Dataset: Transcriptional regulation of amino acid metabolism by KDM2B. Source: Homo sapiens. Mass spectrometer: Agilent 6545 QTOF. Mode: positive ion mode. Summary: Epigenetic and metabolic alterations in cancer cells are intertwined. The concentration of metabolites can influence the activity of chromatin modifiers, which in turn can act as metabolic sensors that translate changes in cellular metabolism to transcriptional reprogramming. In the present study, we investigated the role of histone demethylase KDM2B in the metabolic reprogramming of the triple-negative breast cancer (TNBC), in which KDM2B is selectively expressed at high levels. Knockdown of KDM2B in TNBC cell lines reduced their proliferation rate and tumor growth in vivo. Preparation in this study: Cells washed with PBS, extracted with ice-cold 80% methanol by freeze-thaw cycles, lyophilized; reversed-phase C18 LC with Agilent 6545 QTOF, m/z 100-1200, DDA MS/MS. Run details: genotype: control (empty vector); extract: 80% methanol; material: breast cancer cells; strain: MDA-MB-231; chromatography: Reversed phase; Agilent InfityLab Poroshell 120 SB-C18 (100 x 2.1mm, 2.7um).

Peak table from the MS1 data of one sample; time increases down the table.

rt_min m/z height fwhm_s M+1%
9.33 408.1947 2.0e5 4 23
9.38 515.1678 5.2e5 6 25
9.38 262.1641 2.7e5 5 -
9.38 1122.1873 1.5e5 5 -
9.40 299.1479 7.5e5 5 -
9.40 316.1748 5.6e5 6 17
9.40 114.0550 2.8e5 53 -
9.41 344.2062 3.4e5 9 20
9.41 481.1740 2.2e5 5 28
9.41 503.2673 2.1e5 4 75
9.43 366.2019 9.9e5 4 21
9.43 607.3078 2.3e5 4 -
9.44 228.1589 3.2e5 6 -
9.44 290.1592 2.8e5 59 17
9.44 607.0555 1.6e5 4 120
9.45 632.5694 7.2e5 4 -
9.45 632.3168 5.3e5 4 111
9.45 169.1332 3.7e5 11 -
9.45 842.7546 3.6e5 4 133
9.45 633.0715 2.5e5 4 -
9.45 360.2002 1.9e5 12 -
9.46 202.1434 3.6e5 7 17
9.46 117.1023 3.0e5 88 -
9.46 288.1795 2.8e5 8 -
9.46 184.1329 2.6e5 6 -
9.46 247.2005 2.5e5 6 -
9.46 234.1328 2.1e5 42 -
9.46 636.5680 2.0e5 4 -
9.47 318.1905 7.1e5 18 18
9.47 174.1272 4.1e5 352 -
9.48 172.9765 4.9e5 194 -
9.48 111.0804 2.1e5 60 -
9.50 611.2732 7.2e5 5 66
9.50 280.1747 6.3e5 5 -
9.50 245.1374 5.4e5 6 -
9.50 619.2703 1.9e5 4 53
9.51 295.9412 1.3e6 9 59
9.51 285.2659 4.6e5 11 68
9.51 227.1270 2.5e5 23 -
9.51 316.2109 2.2e5 4 -
9.51 139.1114 1.6e5 27 -
9.52 135.0801 7.4e5 8 -
9.52 443.4075 3.7e5 9 53
9.52 86.0968 2.4e5 5 -
9.52 711.3861 2.3e5 4 99
9.53 375.0980 7.1e5 5 -
9.53 251.1843 2.4e5 11 -
9.53 398.1731 2.3e5 6 24
9.53 331.1073 1.8e5 6 -
9.53 883.2822 1.7e5 5 -
9.54 652.4112 6.2e5 5 28
9.54 326.7086 2.7e5 6 -
9.55 381.1104 5.8e5 6 20
9.55 325.1210 3.6e5 7 -
9.58 180.1592 1.5e6 4 -
9.58 107.0704 5.2e5 5 -
9.58 252.1973 3.5e5 5 -
9.58 662.8798 2.2e5 5 101
9.58 390.2473 1.9e5 34 -
9.58 358.2212 1.7e5 74 -
9.59 101.0963 4.1e5 32 -
9.59 663.1306 2.8e5 5 43
9.59 335.1046 2.6e5 7 -
9.59 320.2056 2.5e5 70 -
9.59 775.4140 2.3e5 4 115
9.59 292.1749 2.1e5 38 -
9.59 582.0650 2.0e5 4 45
9.59 581.8144 1.7e5 4 82
9.61 352.1314 1.9e5 4 -
9.63 288.1796 2.4e5 6 -
9.64 346.2218 4.7e5 8 20
9.64 161.0959 2.7e5 6 -
9.64 316.2109 2.0e5 15 -
9.65 290.5968 4.3e5 9 51
9.65 195.0863 3.5e5 19 -
9.66 183.0777 1.5e6 6 14
9.66 288.1948 2.5e5 134 -
9.67 254.1016 1.0e6 4 12
9.67 282.1331 4.7e5 4 -
9.67 237.0748 1.7e5 4 -
9.68 262.1641 4.5e5 15 15
9.68 290.1956 3.5e5 16 -
9.68 876.8810 1.6e5 4 79
9.68 351.1903 1.6e5 5 -
9.71 218.1382 2.2e5 6 -
9.73 213.1116 2.4e5 31 -
9.73 258.1328 2.1e5 8 -
9.74 893.4781 1.1e6 5 94
9.74 114.0914 2.7e5 6 -
9.76 360.2375 3.2e5 21 -
9.77 169.0857 8.7e5 6 -
9.77 113.0597 4.7e5 6 -
9.77 141.0907 4.2e5 16 -
9.77 204.1225 2.8e5 4 14
9.77 643.3433 1.9e5 4 63
9.78 232.1534 7.0e5 7 11
9.78 125.0960 6.5e5 7 -
9.78 144.0653 1.8e5 278 -
9.79 101.0600 1.5e6 5 -
9.79 236.1849 1.3e6 4 11
9.79 357.2345 1.2e6 4 35
9.79 208.1539 7.7e5 4 -
9.79 151.1112 5.2e5 8 -
9.79 131.1064 4.4e5 4 -
9.79 258.1692 3.9e5 5 -
9.79 696.4358 2.2e5 4 32
9.79 348.7218 2.1e5 4 -
9.79 303.2266 1.8e5 4 -
9.80 86.0604 2.4e5 8 -
9.80 246.2055 2.2e5 6 -
9.80 887.8758 2.1e5 4 106
9.80 93.0702 2.0e5 9 -
9.80 213.1594 1.6e5 8 -
9.82 197.1166 1.6e5 146 -
9.83 404.2633 2.7e5 26 24
9.84 868.1368 7.8e5 5 149
9.84 256.1538 1.6e5 6 -
9.88 316.2721 2.1e5 3 37
9.89 555.2855 5.9e5 4 28
9.89 260.1847 5.8e5 12 13
9.89 376.2322 5.6e5 24 -
9.89 248.1489 5.0e5 11 -
9.89 229.1427 2.2e5 9 -
9.90 276.1800 6.1e5 13 14
9.90 215.1270 5.9e5 13 -
9.90 518.2593 2.2e5 5 44
9.90 250.1641 1.7e5 7 -
9.93 309.2276 8.3e5 4 18
9.93 385.1753 2.2e5 5 -
9.95 217.1431 1.2e6 6 12
9.95 189.1119 7.6e5 6 -
9.95 203.1271 5.6e5 6 -
9.95 211.0933 3.5e5 6 -
9.95 183.1012 1.8e5 56 -
9.96 296.0838 5.4e5 5 14
9.96 185.1170 2.2e5 12 -
9.97 243.0872 6.9e5 4 -
9.97 290.1593 3.6e5 18 16
9.99 160.0053 3.0e5 75 -
10.02 552.2915 1.1e6 4 91
10.02 379.2479 7.1e5 5 38
10.02 827.9328 2.3e5 4 96
10.03 234.2059 4.8e5 4 -
10.04 400.1210 7.5e5 5 24
10.04 486.0055 1.6e5 5 26
10.05 377.0452 1.1e6 5 23
10.09 425.7839 4.4e5 5 45
10.09 230.1743 2.4e5 13 -
10.09 213.1479 2.0e5 19 -
10.09 258.2057 1.6e5 13 -
10.10 86.0604 2.5e5 13 -
10.10 195.1374 2.4e5 25 -
10.11 83.0860 4.2e5 175 -
10.11 157.1220 2.1e5 6 -
10.12 114.0550 2.9e5 37 -
10.12 374.2159 2.5e5 104 25
10.12 157.1332 1.8e5 105 -
10.14 190.1434 3.9e5 6 -
10.14 173.1168 2.5e5 6 -
10.15 478.1070 9.4e5 4 18
10.15 512.8108 2.0e5 3 47
10.15 297.0895 1.8e5 4 -
10.15 234.1328 1.6e5 102 -
10.16 903.4492 1.8e5 4 104
10.16 314.1279 1.8e5 4 -
10.17 652.5847 4.2e5 4 44
10.17 652.3319 2.5e5 5 110
10.17 869.4425 2.2e5 4 125
10.17 257.1375 1.6e5 25 -
10.19 452.2013 2.3e5 5 -
10.21 450.1680 3.3e5 4 22
10.21 528.1457 1.6e5 5 28
10.22 241.2028 6.2e5 5 33
10.22 334.2219 4.9e5 6 22
10.22 306.1904 3.5e5 19 15
10.22 290.1955 2.4e5 13 13
10.22 300.1799 2.1e5 18 -
10.22 200.1641 2.0e5 5 -
10.22 316.2109 1.6e5 5 -
10.23 163.0751 9.6e5 9 10
10.23 401.2615 4.8e5 4 38
10.23 325.1209 1.9e5 4 -
10.24 304.2107 4.0e5 12 18
10.25 160.0053 3.3e5 42 -
10.25 465.2219 2.5e5 4 50
10.25 180.1013 1.6e5 186 -
10.27 402.2472 2.2e5 48 26
10.28 229.1904 1.9e5 4 -
10.30 940.4348 4.0e5 5 142
10.31 143.1427 4.1e5 4 -
10.31 129.1272 2.5e5 4 -
10.31 213.1955 1.7e5 4 -
10.31 340.2585 1.7e5 5 39
10.31 126.1275 1.6e5 10 -
10.31 206.2108 1.6e5 4 -
10.33 334.1856 4.8e5 13 18
10.34 362.2170 5.1e5 16 17
10.36 251.0464 2.2e5 10 14
10.40 810.0625 1.8e5 5 122
10.42 783.4050 1.1e6 5 128
10.42 203.1274 2.2e5 8 -
10.43 456.1256 1.5e6 5 21
10.43 423.2738 2.8e5 5 45
10.43 189.1118 2.3e5 7 -
10.43 111.0805 2.0e5 81 -
10.44 177.1482 3.9e5 5 -
10.44 392.2271 3.9e5 18 22
10.44 420.2589 3.3e5 9 23
10.44 264.1438 3.1e5 6 -
10.44 163.1324 2.2e5 60 -
10.44 222.2056 1.6e5 5 -
10.48 771.4350 1.4e6 4 85
10.48 185.1169 1.6e5 25 -
10.49 735.3638 8.1e5 4 115
10.49 448.2891 4.2e5 4 36
10.49 304.1747 1.7e5 9 19
10.50 335.0100 4.4e5 5 -
10.50 229.1426 2.0e5 19 -
10.53 394.2062 3.4e5 5 17
10.58 994.7879 2.2e5 5 184
10.58 203.1208 2.1e5 4 -
10.58 217.1364 2.0e5 4 -
10.59 330.2263 2.0e5 28 -
10.59 290.1955 1.5e5 6 -
10.60 445.2869 2.5e5 4 43
10.60 230.7092 1.6e5 4 -
10.61 404.2633 1.8e5 12 -
10.62 260.1847 3.4e5 6 12
10.63 227.1270 3.1e5 14 -
10.63 304.2106 3.0e5 14 17
10.65 139.0750 1.9e5 22 -
10.66 666.8795 8.3e5 5 62
10.66 689.3516 7.2e5 4 47
10.66 689.0988 5.2e5 5 99
10.66 918.4661 2.6e5 4 146
10.67 242.1740 5.7e5 5 16
10.67 287.2318 4.0e5 5 -
10.67 248.1850 1.8e5 6 -
10.68 177.1483 2.5e5 6 -
10.71 690.8824 2.2e5 6 60
10.72 528.1450 2.2e5 5 36
10.72 290.1411 2.0e5 3 -
10.72 691.1326 2.0e5 5 -
10.73 494.2225 2.5e5 5 28
10.77 216.1588 1.5e6 5 12
10.77 456.1259 1.4e6 5 23
10.77 198.1483 9.2e5 5 -
10.77 261.2166 7.7e5 4 -
10.77 230.1743 2.5e5 6 -
10.77 157.1218 1.8e5 5 -
10.78 183.1489 2.7e5 6 -
10.78 467.3012 1.9e5 4 41
10.80 277.1275 2.4e5 5 -
10.81 322.1846 4.2e5 6 17
10.81 396.7998 1.8e5 5 47
10.83 350.2169 4.4e5 7 15
10.84 353.0468 1.9e5 5 19
10.87 472.2308 8.0e5 4 50
10.87 480.7438 2.1e5 5 47
10.88 679.4354 1.5e6 4 42
10.88 340.2214 5.2e5 4 36
10.88 316.2109 2.0e5 63 -
10.88 864.4856 1.8e5 4 95
10.90 114.0550 2.8e5 10 -
10.91 185.1532 4.8e5 6 12
10.91 189.1118 2.3e5 6 -
10.91 230.2108 1.8e5 6 -
10.92 380.1632 1.5e6 5 18
10.92 167.1425 2.4e5 4 -
10.92 510.0441 2.3e5 6 24
10.93 478.1064 1.4e6 6 21
10.93 297.0893 6.5e5 4 16
10.93 352.1317 6.0e5 5 17
10.93 200.1642 3.2e5 6 -
10.93 472.1195 2.6e5 4 22
10.93 501.1833 2.0e5 4 -
10.93 528.1798 1.9e5 5 33
10.93 911.2438 1.8e5 4 50
10.94 157.1331 1.9e5 14 -
10.96 425.1365 2.3e5 5 19
10.97 404.2634 2.1e5 29 26
10.98 264.1043 9.5e5 6 13
10.98 114.0914 2.7e5 9 -
10.99 251.0730 1.7e5 6 -
11.00 388.2317 1.7e5 136 -
11.00 299.2325 1.6e5 5 -
11.01 183.1488 2.1e5 4 -
11.01 309.2262 1.6e5 11 -
11.04 235.1683 1.6e5 129 -
11.05 231.1586 2.2e5 6 -
11.05 157.1219 2.1e5 4 -
11.06 117.0909 1.1e6 65 -
11.06 220.1535 3.6e5 6 -
11.07 233.1167 1.7e5 6 -
11.09 185.1533 6.6e5 6 13
11.09 167.1427 4.1e5 6 16
11.09 230.2107 2.6e5 6 -
11.09 425.1363 2.5e5 4 21
11.10 202.1795 6.9e5 5 -
11.10 364.2324 1.6e5 18 -
11.11 663.8598 7.1e5 5 7
11.11 884.4741 3.8e5 5 148
11.11 664.3590 2.2e5 5 -
11.12 663.6087 4.1e5 4 110
11.13 229.1427 2.9e5 12 -
11.14 274.2004 4.1e5 6 14
11.14 463.2059 3.4e5 13 23
11.14 243.1582 3.0e5 5 -
11.14 169.0856 2.6e5 27 -
11.14 246.1690 1.8e5 11 -
11.17 292.1749 1.9e5 7 -
11.18 290.1956 1.8e5 40 -
11.19 204.1225 9.3e5 5 8
11.19 113.0597 7.6e5 5 -
11.19 255.1698 4.1e5 5 16
11.20 157.1333 1.8e5 6 -
11.22 196.1327 3.2e5 6 -
11.22 114.0550 2.6e5 13 -
11.22 416.2650 1.7e5 7 -
11.22 766.9276 1.6e5 6 -
11.23 220.1536 9.3e5 6 12
11.23 217.1431 3.2e5 6 -
11.24 231.1586 7.7e5 6 -
11.24 260.1847 4.1e5 6 -
11.24 203.1272 3.4e5 6 -
11.24 225.1087 1.7e5 4 -
11.26 114.0914 2.7e5 5 -
11.26 183.1012 1.7e5 14 -
11.31 699.8825 4.5e5 4 73
11.31 157.1220 2.3e5 13 -
11.31 799.0291 1.7e5 5 -
11.32 365.2536 2.3e5 5 -
11.32 337.2222 2.2e5 4 -
11.32 798.8286 2.2e5 4 -
11.32 816.6352 2.0e5 6 -
11.33 816.4359 2.9e5 6 -
11.33 816.2360 2.9e5 6 -
11.33 1019.7894 2.6e5 6 93
11.33 830.5898 2.2e5 6 -
11.33 766.6975 1.8e5 11 -
11.35 351.2120 3.7e5 4 38
11.35 183.1488 3.6e5 6 -
11.35 304.2107 2.5e5 8 17
11.35 816.0332 2.3e5 6 -
11.35 362.7505 1.9e5 5 -
11.35 255.1585 1.9e5 20 -
11.35 1019.5421 1.6e5 5 190
11.36 276.1803 4.3e5 6 13
11.36 830.4214 1.8e5 7 -
11.36 241.1425 1.7e5 32 -
11.37 873.6702 2.3e5 4 65
11.38 744.9512 1.6e5 7 -
11.39 959.8780 3.3e5 6 -
11.39 960.0759 2.6e5 4 -
11.39 390.2473 2.0e5 39 -
11.39 960.2756 1.6e5 5 -
11.40 959.6739 3.3e5 5 -
11.40 235.1435 2.9e5 3 -
11.42 243.2058 8.0e5 5 -
11.42 645.3715 2.3e5 4 72
11.43 213.1955 9.6e5 5 -
11.43 169.1220 2.6e5 9 -
11.43 857.6697 1.8e5 9 -
11.43 207.1372 1.6e5 5 -
11.44 105.0912 1.4e6 5 5
11.44 183.1351 1.1e6 5 11
11.44 181.0379 4.8e5 218 -
11.44 119.1066 4.5e5 4 -
11.44 569.9824 3.0e5 4 77
11.44 714.6413 3.0e5 9 -
11.44 114.0550 2.9e5 20 -
11.44 857.4698 2.3e5 11 -
11.44 819.0468 2.0e5 5 -
11.44 714.8928 1.7e5 6 -
11.45 87.0808 1.3e6 7 -
11.45 206.2108 8.3e5 5 -
11.45 101.0964 4.9e5 105 -
11.45 163.1112 3.5e5 4 10
11.45 714.7250 3.3e5 12 -
11.45 779.6075 3.2e5 6 -
11.45 91.0564 3.1e5 6 -
11.45 237.1478 2.1e5 7 15
11.45 779.7924 1.8e5 4 -
11.45 651.0510 1.8e5 10 -
11.46 705.3045 4.2e5 8 -
11.46 857.2683 1.8e5 8 65
11.48 214.0892 1.4e6 6 11
11.48 705.3891 2.8e5 8 -
11.48 259.1468 2.1e5 4 -
11.48 231.1155 1.6e5 5 -
11.49 940.0717 2.1e5 9 -
11.49 940.1823 1.5e5 9 -
11.50 939.8477 2.2e5 15 -
11.50 939.9605 1.9e5 10 -
11.51 846.1647 2.9e5 11 -
11.51 846.3648 2.0e5 6 -
11.52 705.2205 4.7e5 9 -
11.52 400.2068 2.8e5 6 21
11.53 769.2400 5.3e5 16 -
11.53 769.0573 4.7e5 13 -
